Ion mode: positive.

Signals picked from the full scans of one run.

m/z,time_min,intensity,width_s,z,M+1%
235.149,3.09,1.1e2,3,-,-
448.202,3.15,3.9e2,3,-,-
188.071,3.20,4.4e2,3,-,-
205.101,3.20,1.9e2,3,-,-
189.079,3.20,7.1e1,2,-,-
561.253,3.26,1.5e2,3,-,-
338.095,3.30,2.6e2,4,-,-
338.091,3.31,2.6e2,3,-,-
231.177,3.35,9.3e1,3,-,-
158.966,3.48,8.6e1,26,-,-
611.170,3.51,7.4e1,5,-,-
581.153,3.60,4.0e3,3,1,30
1161.321,3.60,7.6e1,2,-,-
581.156,3.61,3.8e3,4,1,31
177.058,3.64,8.1e1,4,-,-
449.117,3.66,8.3e1,3,-,-
467.129,3.67,7.9e1,3,-,-
655.202,3.70,1.1e2,3,-,-
581.160,3.72,5.4e2,2,-,-
408.186,3.76,1.0e2,3,-,-
595.166,3.79,9.1e1,5,-,-
581.141,3.80,6.5e3,5,-,-
582.163,3.80,2.6e3,6,1,24
580.155,3.80,2.2e2,5,-,-
1161.316,3.80,2.0e2,3,1,59
613.156,3.80,1.6e2,7,1,36
563.147,3.80,1.5e2,3,1,34
1742.469,3.80,8.4e1,3,-,-
1214.235,3.80,8.4e1,6,-,-
634.072,3.81,6.5e1,7,-,-
579.142,3.81,1.2e2,7,-,-
408.189,3.85,1.2e2,3,1,20
1161.320,3.86,1.0e2,3,-,-
245.191,3.86,7.5e1,3,-,-
563.153,3.86,1.1e2,3,-,-
422.162,3.86,6.5e1,3,-,-
565.160,3.89,3.3e3,3,1,30
547.151,3.89,7.1e1,3,-,-
233.089,3.91,6.8e1,3,-,-
209.158,3.92,6.7e1,3,-,-
612.174,3.92,2.6e3,3,1,24
643.165,3.92,1.4e2,5,-,-
1221.337,3.92,1.4e2,2,-,-
1274.258,3.92,7.7e1,3,-,-
449.116,3.93,2.5e2,4,-,-
665.090,3.93,1.3e2,4,-,-
643.158,3.93,1.2e2,5,-,-
158.964,3.96,8.0e1,18,-,-
595.175,3.99,1.1e2,4,1,39
355.075,4.01,1.4e2,4,1,16
337.058,4.02,9.2e2,5,1,20
245.194,4.05,7.7e1,3,-,-
566.166,4.06,2.7e3,5,1,22
1182.233,4.06,8.3e1,3,1,102
1693.487,4.06,8.3e1,3,1,77
587.150,4.06,6.9e1,4,-,-
1129.327,4.07,1.0e2,4,1,81
1182.254,4.07,6.5e1,4,-,-
956.152,4.08,8.4e1,4,1,89
340.080,4.08,3.4e2,3,-,-
449.111,4.12,1.8e3,3,-,-
450.120,4.12,5.1e2,3,1,21
773.202,4.14,7.2e1,3,-,-
565.158,4.16,4.4e3,4,-,-
547.153,4.16,1.6e2,4,1,40
433.123,4.28,3.0e2,4,1,20
596.179,4.29,2.6e3,3,1,27
648.091,4.29,1.9e2,3,-,-
649.096,4.29,1.6e2,3,1,32
1243.272,4.29,1.0e2,3,1,51
617.160,4.29,6.9e1,3,-,-
338.094,4.33,1.1e2,3,-,-
480.231,4.34,3.2e2,3,-,-
579.179,4.36,1.6e2,3,-,-
757.212,4.39,5.4e3,3,1,33
565.168,4.39,1.5e2,3,1,44
811.132,4.39,9.0e1,2,-,-
790.220,4.40,9.9e1,4,-,-
787.224,4.41,4.1e3,3,1,38
482.251,4.41,1.5e2,3,-,-
626.191,4.42,2.5e3,3,1,26
678.103,4.42,1.6e2,3,-,-
679.109,4.42,1.3e2,3,-,-
535.155,4.45,3.8e2,3,-,-
480.232,4.46,3.0e2,3,1,24
683.156,4.52,5.0e2,3,1,30
433.122,4.56,3.5e2,3,-,-
579.181,4.58,7.1e1,5,-,-
787.223,4.60,8.3e1,3,1,46
158.966,4.61,1.1e2,59,-,-
339.078,4.64,1.3e2,3,-,-
503.200,4.65,3.1e2,3,-,-
520.200,4.65,7.7e1,4,-,-
593.161,4.65,7.5e1,4,-,-
341.143,4.65,7.2e1,2,-,-
757.216,4.66,2.9e2,4,-,-
758.207,4.67,8.7e1,4,-,-
787.233,4.68,7.3e1,3,-,-
463.133,4.71,3.5e2,3,-,-
449.117,4.74,3.0e2,3,-,-
655.205,4.75,6.9e1,4,-,-
479.128,4.76,9.5e1,3,-,-
801.239,4.85,4.8e3,4,1,35
1293.376,4.85,1.3e2,2,-,-
741.215,4.86,2.8e3,3,1,37
333.098,4.86,1.1e2,2,-,-
1233.357,4.86,6.6e1,3,-,-
493.136,4.87,2.5e3,4,1,27
331.078,4.87,2.1e3,2,-,-
332.090,4.87,4.9e2,4,-,-
1263.361,4.87,1.9e2,3,1,74
771.224,4.88,6.6e3,4,1,33
824.153,4.88,7.6e1,6,-,-
655.201,4.90,1.8e2,3,1,36
301.077,4.93,2.3e2,3,-,-
463.129,4.93,1.6e2,4,-,-
515.166,4.96,1.4e2,4,-,-
639.201,5.03,8.9e2,4,1,36
609.197,5.06,8.8e1,3,-,-
689.221,5.08,2.2e2,3,1,41
577.166,5.10,2.3e2,4,1,29
625.190,5.11,2.0e2,4,1,37
741.217,5.12,3.8e2,4,1,40
317.038,5.12,1.3e2,4,-,-
801.242,5.15,1.1e2,3,1,41
771.225,5.16,3.2e2,4,1,42
771.233,5.17,3.3e2,5,1,42
859.203,5.25,2.0e2,3,1,43
859.211,5.26,2.4e2,4,1,36
985.281,5.29,5.6e2,3,1,55
495.153,5.29,3.0e2,5,1,20
353.093,5.29,1.4e2,5,-,-
1039.202,5.29,6.7e1,4,-,-
493.133,5.30,3.6e3,3,-,-
494.142,5.30,1.1e3,4,-,-
492.134,5.30,8.8e1,2,-,-
689.221,5.31,2.7e2,3,-,-
331.085,5.31,8.1e1,6,-,-
214.183,5.32,8.3e1,3,-,-
463.135,5.33,2.6e2,4,1,29
507.127,5.34,9.4e1,4,-,-
113.969,5.35,6.6e1,9,-,-
113.967,5.49,6.8e1,81,-,-
831.241,5.51,1.3e2,3,-,-
493.144,5.52,2.5e2,4,-,-
745.214,5.52,9.5e1,5,1,53
515.167,5.53,1.7e2,4,1,31
719.232,5.54,5.3e2,4,1,39
689.221,5.54,3.2e2,4,1,31
754.271,5.54,8.0e1,4,-,-
515.162,5.55,1.5e2,4,1,35
801.242,5.67,1.7e2,4,1,55
689.218,5.72,2.5e2,6,-,-
141.963,5.84,6.5e1,38,-,-
557.177,5.85,1.4e2,5,1,36
113.967,5.85,7.6e1,18,-,-
130.970,6.00,6.5e1,35,-,-
141.962,6.22,6.6e1,9,-,-
557.177,6.42,3.8e2,7,1,33
801.240,6.42,8.0e1,5,1,44
141.963,6.42,6.8e1,17,-,-
761.242,6.43,7.8e2,7,1,42
873.193,6.43,8.2e1,6,1,43
796.279,6.44,1.6e2,7,-,-
141.963,6.93,7.2e1,32,-,-
331.088,7.10,2.0e2,9,-,-
527.159,7.12,8.3e1,7,-,-
293.218,7.15,1.4e2,9,-,-
195.142,7.16,6.7e1,11,-,-
364.142,7.20,1.2e2,10,-,-
351.221,7.20,7.2e1,8,-,-
275.207,7.21,2.4e2,10,1,22
141.963,7.32,7.3e1,35,-,-
130.970,7.32,6.9e1,119,-,-
113.967,7.38,7.6e1,125,1,13
295.233,7.53,8.2e1,4,-,-
195.143,7.60,8.3e1,12,-,-
277.223,7.60,8.3e1,12,-,-
195.140,7.61,7.9e1,5,-,-
295.235,7.65,1.2e2,11,-,-
598.324,7.67,7.1e1,6,1,50
279.098,7.69,7.3e1,13,1,19
161.135,7.70,1.5e2,12,-,-
238.071,7.73,8.5e1,12,-,-
269.092,7.73,6.6e1,9,1,25
179.146,7.75,1.9e2,11,1,17
482.242,7.76,6.8e1,11,-,-
158.965,7.89,1.4e2,213,-,-
141.963,7.96,7.2e1,20,-,-
549.317,7.97,1.0e2,15,-,-
128.955,8.08,6.9e1,30,-,-
141.962,8.19,8.6e1,14,1,13
113.967,8.43,7.9e1,50,-,-
130.973,8.68,6.5e1,4,-,-
141.963,8.68,7.8e1,32,-,-
158.965,8.74,1.3e2,126,-,-
387.188,9.07,3.0e2,22,1,28
432.246,9.07,1.3e2,18,-,-
418.233,9.09,8.0e1,11,-,-
388.194,9.22,6.9e1,4,-,-
